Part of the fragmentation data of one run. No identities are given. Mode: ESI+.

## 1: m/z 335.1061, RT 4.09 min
91.0532/201  114.0366/114  128.0520/179  176.0705/139  190.0560/54  289.1014/232  335.1062/999

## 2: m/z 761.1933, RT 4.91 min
122.0265/111  130.0495/259  177.0330/451  217.0643/257  220.0431/107  231.0438/482  235.0208/214  295.0746/123  298.0527/711  761.1916/999

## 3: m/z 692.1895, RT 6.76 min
160.0424/14  176.0706/16  182.0245/278  198.0525/508  239.0788/27  313.0979/45  329.0940/10  357.0881/999

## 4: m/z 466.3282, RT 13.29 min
84.0795/79  98.9835/54  294.3158/624  312.3264/168  466.3294/999

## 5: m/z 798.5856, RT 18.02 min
113.1322/47  149.0232/456  167.0340/131  184.0732/999  279.1599/34  391.2850/172  796.5849/97

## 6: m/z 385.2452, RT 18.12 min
102.0111/623  160.9948/717  162.9905/41  273.1209/267  385.2458/999

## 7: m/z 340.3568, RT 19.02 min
74.0587/30  85.1003/16  88.0746/134  95.0849/9  97.1006/17  102.0907/110  116.1068/34  340.3575/999

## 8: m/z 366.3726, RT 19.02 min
83.0845/131  95.0846/77  97.1008/97  109.1008/52  114.0909/59  135.1167/54  349.3464/163  366.3732/999

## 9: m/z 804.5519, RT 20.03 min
86.0953/55  184.0732/999  802.5334/115  804.5501/152

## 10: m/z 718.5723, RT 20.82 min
86.0953/46  184.0737/999  718.5767/112

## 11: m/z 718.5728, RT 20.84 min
86.0956/48  184.0735/999  718.5746/128

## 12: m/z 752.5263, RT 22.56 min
86.0953/65  95.0845/43  105.0680/23  109.0993/22  124.9998/31  184.0731/999  361.2726/64  390.2765/33  750.5404/73  752.5176/109

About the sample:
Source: Mus musculus
Instrument: impact II
Preparation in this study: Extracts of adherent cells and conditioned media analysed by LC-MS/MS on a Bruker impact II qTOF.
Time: 3 h post exposure
Treatment: exposed to B. thailandensis
Strain: RAW264.7
Dose: MOI 20
Material: cells
Project: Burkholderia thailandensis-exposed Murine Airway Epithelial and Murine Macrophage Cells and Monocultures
